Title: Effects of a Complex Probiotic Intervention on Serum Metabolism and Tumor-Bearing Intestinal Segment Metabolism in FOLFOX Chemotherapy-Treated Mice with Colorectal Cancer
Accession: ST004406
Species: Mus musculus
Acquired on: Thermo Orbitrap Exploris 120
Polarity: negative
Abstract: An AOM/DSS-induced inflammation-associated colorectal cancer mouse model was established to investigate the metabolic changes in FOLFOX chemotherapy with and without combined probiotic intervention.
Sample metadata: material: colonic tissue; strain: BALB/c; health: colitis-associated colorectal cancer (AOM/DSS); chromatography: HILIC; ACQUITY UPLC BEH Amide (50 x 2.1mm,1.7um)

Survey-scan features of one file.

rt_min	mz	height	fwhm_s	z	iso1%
0.71	251.998	1.0e5	5	-	-
0.71	851.516	9.9e4	5	-	-
0.71	78.918	9.6e4	24	-	-
0.72	389.268	5.5e5	3	-	-
0.72	114.019	5.5e5	29	-	-
0.72	172.957	5.2e5	23	-	-
0.72	154.947	3.9e5	23	-	-
0.72	397.258	2.9e5	5	-	-
0.72	187.133	2.4e5	3	-	-
0.72	688.489	2.3e5	5	1	44
0.72	119.016	2.2e5	27	-	-
0.72	122.981	2.0e5	20	-	-
0.72	399.219	1.7e5	13	-	-
0.72	297.152	1.3e5	28	-	-
0.72	870.580	1.2e5	5	-	-
0.72	392.032	1.2e5	7	-	-
0.72	190.050	1.0e5	23	-	-
0.72	905.543	1.0e5	7	-	-
0.72	213.011	1.0e5	8	-	-
0.72	367.211	9.9e4	11	-	-
0.72	160.024	9.7e4	25	-	-
0.72	350.057	9.5e4	9	-	-
0.72	225.993	9.4e4	7	-	-
0.72	335.294	9.3e4	6	-	-
0.73	151.060	1.1e6	3	-	-
0.73	381.125	4.4e5	3	-	-
0.73	297.064	1.9e5	3	-	-
0.73	472.289	1.6e5	11	-	-
0.73	365.266	1.4e5	23	-	-
0.73	470.274	1.4e5	5	-	-
0.73	80.916	1.2e5	26	-	-
0.73	446.274	1.0e5	9	-	-
0.73	782.531	1.0e5	5	-	-
0.73	365.341	8.4e4	8	-	-
0.74	225.112	4.8e5	4	-	-
0.74	326.186	1.1e5	29	-	-
0.74	251.005	8.3e4	23	-	-
0.74	120.975	8.2e4	7	-	-
0.75	428.085	7.5e5	7	1	16
0.75	118.014	6.5e5	15	-	-
0.75	846.577	2.9e5	6	-	-
0.75	276.036	2.8e5	5	-	-
0.75	340.079	2.6e5	7	-	-
0.75	304.102	2.6e5	5	-	-
0.75	162.040	1.9e5	18	-	-
0.75	425.085	1.9e5	5	-	-
0.75	286.092	1.7e5	5	-	-
0.75	136.991	1.2e5	26	-	-
0.77	169.011	8.7e5	9	-	-
0.77	249.062	7.2e5	3	-	-
0.77	171.986	5.9e5	11	-	-
0.77	197.006	4.7e5	5	-	-
0.77	170.996	3.8e5	4	-	-
0.77	184.985	3.1e5	7	-	-
0.77	494.272	2.8e5	8	-	-
0.77	392.118	2.3e5	3	-	-
0.77	122.969	2.0e5	10	-	-
0.77	288.928	1.8e5	15	-	-
0.77	312.002	1.4e5	16	-	-
0.77	320.097	1.1e5	4	-	-
0.77	148.033	1.1e5	18	-	-
0.78	511.302	6.4e5	6	1	32
0.78	130.014	4.4e5	21	-	-
0.78	173.118	3.6e5	4	-	-
0.78	227.015	2.9e5	12	-	-
0.78	127.001	2.7e5	10	-	-
0.78	300.032	2.3e5	6	-	-
0.78	172.024	2.1e5	12	-	-
0.78	244.997	2.0e5	8	-	-
0.78	212.980	1.9e5	5	-	-
0.78	379.014	1.8e5	13	-	-
0.78	229.019	1.6e5	6	-	-
0.78	375.183	1.4e5	6	-	-
0.78	212.017	1.4e5	18	-	-
0.78	85.004	1.2e5	29	-	-
0.78	283.006	1.2e5	9	-	-
0.78	126.905	8.4e4	21	-	-
0.78	156.001	8.1e4	7	-	-
0.79	187.959	2.4e5	10	-	-
0.79	327.996	2.3e5	7	-	-
0.79	275.012	1.8e5	19	-	-
0.79	296.991	1.6e5	11	-	-
0.79	164.035	1.4e5	27	-	-
0.79	93.973	1.1e5	5	-	-
0.79	287.007	1.1e5	4	-	-
0.80	315.001	7.4e5	16	1	30
0.80	254.067	4.2e5	25	-	-
0.80	250.056	4.0e5	18	-	-
0.80	330.012	2.5e5	7	-	-
0.80	314.017	2.3e5	12	-	-
0.80	219.989	2.1e5	9	-	-
0.80	247.984	2.0e5	6	-	-
0.80	283.950	1.7e5	7	-	-
0.80	329.028	1.4e5	6	-	-
0.80	87.004	1.3e5	8	-	-
0.80	118.992	1.1e5	25	-	-
0.80	263.957	9.7e4	3	-	-
0.80	209.006	9.0e4	9	-	-
0.80	96.976	8.5e4	4	-	-
0.81	112.988	1.2e6	24	-	-
